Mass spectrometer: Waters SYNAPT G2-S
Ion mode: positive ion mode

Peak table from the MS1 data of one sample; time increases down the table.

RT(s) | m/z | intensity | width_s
675 | 610.576 | 1.0e3 | 7
675 | 550.343 | 5.8e2 | 31
675 | 594.369 | 5.1e2 | 18
675 | 575.496 | 4.0e2 | 14
675 | 733.510 | 3.5e2 | 19
675 | 689.533 | 3.2e2 | 19
676 | 448.377 | 1.3e3 | 6
676 | 709.566 | 9.2e2 | 3
676 | 553.370 | 5.6e2 | 9
676 | 869.700 | 4.4e2 | 26
677 | 708.555 | 7.8e2 | 7
677 | 705.505 | 7.0e2 | 14
677 | 689.478 | 5.4e2 | 11
677 | 439.195 | 3.7e2 | 8
677 | 867.685 | 3.7e2 | 21
677 | 552.635 | 3.6e2 | 48
677 | 715.482 | 3.5e2 | 21
677 | 827.630 | 3.3e2 | 21
677 | 870.730 | 3.1e2 | 12
677 | 771.558 | 3.1e2 | 27
677 | 761.572 | 3.0e2 | 11
677 | 839.291 | 2.9e2 | 15
679 | 383.316 | 1.7e3 | 9
679 | 621.450 | 9.3e2 | 14
679 | 824.773 | 8.9e2 | 7
679 | 838.785 | 7.7e2 | 23
679 | 843.681 | 7.6e2 | 18
679 | 700.568 | 6.6e2 | 8
679 | 789.633 | 5.8e2 | 31
679 | 871.720 | 5.4e2 | 8
679 | 580.518 | 5.2e2 | 10
679 | 720.519 | 4.9e2 | 16
679 | 600.519 | 4.7e2 | 12
679 | 851.789 | 4.6e2 | 16
679 | 577.337 | 4.5e2 | 35
679 | 803.659 | 4.5e2 | 13
679 | 442.301 | 4.4e2 | 18
679 | 830.729 | 4.1e2 | 13
679 | 855.740 | 4.1e2 | 8
679 | 458.274 | 3.9e2 | 15
679 | 874.785 | 3.7e2 | 30
679 | 849.771 | 3.5e2 | 37
679 | 856.728 | 3.5e2 | 14
679 | 731.523 | 3.5e2 | 12
679 | 704.547 | 3.3e2 | 33
679 | 675.517 | 3.2e2 | 9
679 | 250.177 | 3.2e2 | 10
679 | 801.692 | 3.1e2 | 36
679 | 842.711 | 3.1e2 | 12
679 | 739.572 | 3.0e2 | 20
679 | 489.295 | 3.0e2 | 14
679 | 606.475 | 2.9e2 | 7
680 | 694.534 | 9.2e2 | 14
680 | 831.685 | 8.3e2 | 84
680 | 667.606 | 5.1e2 | 18
680 | 355.289 | 4.2e2 | 7
680 | 827.658 | 3.4e2 | 14
680 | 883.719 | 3.3e2 | 10
680 | 842.674 | 3.0e2 | 60
681 | 593.417 | 5.4e3 | 9
681 | 577.443 | 3.2e3 | 9
681 | 572.488 | 2.2e3 | 8
681 | 908.700 | 4.5e2 | 11
681 | 783.602 | 4.2e2 | 35
681 | 605.475 | 3.9e2 | 22
681 | 326.374 | 3.3e2 | 8
682 | 693.530 | 2.0e3 | 10
682 | 384.319 | 5.3e2 | 8
682 | 684.573 | 3.4e2 | 24
682 | 607.469 | 3.4e2 | 14
682 | 683.513 | 3.0e2 | 60
683 | 664.533 | 1.3e3 | 4
683 | 717.503 | 3.9e2 | 24
683 | 827.709 | 3.7e2 | 28
683 | 864.682 | 3.4e2 | 12
683 | 635.484 | 3.2e2 | 15
683 | 806.723 | 2.9e2 | 9
684 | 722.503 | 5.3e2 | 8
684 | 512.378 | 4.3e2 | 36
684 | 667.562 | 3.8e2 | 6
684 | 775.614 | 3.1e2 | 38
685 | 607.391 | 1.1e3 | 9
685 | 489.288 | 6.2e2 | 46
685 | 556.410 | 6.1e2 | 9
685 | 705.514 | 6.1e2 | 7
685 | 703.546 | 5.1e2 | 11
685 | 794.718 | 5.1e2 | 19
685 | 495.265 | 5.0e2 | 7
685 | 704.409 | 4.3e2 | 6
685 | 702.530 | 3.6e2 | 18
685 | 173.078 | 3.4e2 | 7
685 | 816.667 | 3.0e2 | 6
685 | 393.296 | 2.9e2 | 18
686 | 485.303 | 2.9e3 | 5
686 | 469.329 | 2.5e3 | 5
686 | 680.476 | 1.1e3 | 5
686 | 708.513 | 4.6e2 | 7
686 | 857.691 | 4.5e2 | 16
686 | 551.329 | 4.3e2 | 8
686 | 731.492 | 4.3e2 | 9
686 | 692.619 | 3.8e2 | 24
686 | 737.551 | 3.1e2 | 8
687 | 721.509 | 8.8e2 | 9
687 | 814.580 | 6.9e2 | 9
687 | 680.485 | 5.7e2 | 12
687 | 846.696 | 4.6e2 | 25
687 | 727.543 | 3.4e2 | 10
688 | 258.280 | 6.1e2 | 11
688 | 195.122 | 4.0e2 | 14
688 | 717.565 | 3.7e2 | 7
688 | 447.345 | 2.9e2 | 10
689 | 505.179 | 4.8e2 | 6
689 | 721.498 | 4.4e2 | 11
689 | 900.790 | 3.4e2 | 5
689 | 745.544 | 3.0e2 | 21
690 | 401.237 | 8.4e2 | 90
690 | 326.379 | 5.8e2 | 29
690 | 864.671 | 5.6e2 | 8
690 | 902.814 | 4.7e2 | 32
690 | 820.617 | 3.8e2 | 23
690 | 910.719 | 3.7e2 | 10
690 | 871.655 | 3.6e2 | 48
690 | 917.696 | 3.2e2 | 32
690 | 891.669 | 3.2e2 | 31
690 | 856.683 | 2.9e2 | 12
692 | 620.506 | 1.1e3 | 4
692 | 790.576 | 6.0e2 | 19
692 | 570.458 | 5.3e2 | 13
692 | 601.435 | 5.2e2 | 15
692 | 748.557 | 3.2e2 | 23
692 | 309.279 | 3.2e2 | 58
693 | 796.743 | 6.0e2 | 22
693 | 689.477 | 4.3e2 | 14
693 | 690.488 | 3.2e2 | 4
693 | 635.490 | 3.0e2 | 9
694 | 570.597 | 2.8e3 | 6
694 | 829.670 | 6.2e2 | 22
694 | 726.535 | 5.7e2 | 14
694 | 811.754 | 4.9e2 | 13
694 | 820.738 | 4.5e2 | 39
694 | 577.436 | 4.1e2 | 6
694 | 792.591 | 3.9e2 | 24
694 | 765.569 | 3.9e2 | 7
694 | 855.739 | 3.2e2 | 11
694 | 795.726 | 3.2e2 | 20
694 | 813.627 | 3.2e2 | 13
694 | 852.800 | 3.1e2 | 17
694 | 706.517 | 2.9e2 | 20
694 | 658.509 | 2.9e2 | 23
695 | 413.266 | 1.3e3 | 7
695 | 843.688 | 8.1e2 | 8
695 | 569.362 | 7.8e2 | 5
695 | 817.668 | 7.7e2 | 23
695 | 836.768 | 7.6e2 | 8
695 | 764.556 | 7.4e2 | 11
695 | 505.183 | 7.3e2 | 101
695 | 808.739 | 7.0e2 | 11
695 | 815.653 | 6.2e2 | 15
695 | 829.725 | 6.1e2 | 7
695 | 869.695 | 5.7e2 | 5
695 | 523.471 | 5.5e2 | 17
695 | 733.534 | 5.4e2 | 27
695 | 782.725 | 5.2e2 | 7
695 | 823.759 | 5.0e2 | 21
695 | 499.318 | 4.8e2 | 12
695 | 826.616 | 4.7e2 | 8
695 | 780.704 | 4.4e2 | 13
695 | 821.741 | 4.3e2 | 31
695 | 510.326 | 4.3e2 | 26
695 | 839.788 | 4.2e2 | 25
695 | 841.722 | 4.1e2 | 10
695 | 799.683 | 4.0e2 | 10
695 | 395.165 | 4.0e2 | 19
695 | 919.716 | 3.9e2 | 13
695 | 483.345 | 3.7e2 | 21
695 | 792.706 | 3.4e2 | 13
695 | 843.738 | 3.3e2 | 28
695 | 848.756 | 3.0e2 | 8
695 | 488.395 | 3.0e2 | 40
695 | 825.696 | 3.0e2 | 10
695 | 149.023 | 2.9e2 | 27
695 | 769.707 | 2.9e2 | 7
696 | 920.739 | 6.4e2 | 13
696 | 857.704 | 6.4e2 | 8
696 | 747.553 | 5.4e2 | 38
696 | 808.729 | 4.3e2 | 11
696 | 820.645 | 3.6e2 | 47
696 | 337.105 | 3.2e2 | 79
696 | 813.602 | 3.1e2 | 9
697 | 869.706 | 4.4e2 | 14
697 | 614.483 | 3.8e2 | 21
697 | 726.622 | 3.5e2 | 31
697 | 790.640 | 3.5e2 | 18
697 | 873.728 | 2.9e2 | 19
698 | 462.389 | 4.4e2 | 4
698 | 857.723 | 3.2e2 | 8
698 | 273.167 | 3.0e2 | 50
698 | 368.424 | 3.0e2 | 31
699 | 327.253 | 6.5e3 | 5
699 | 826.634 | 5.7e2 | 9
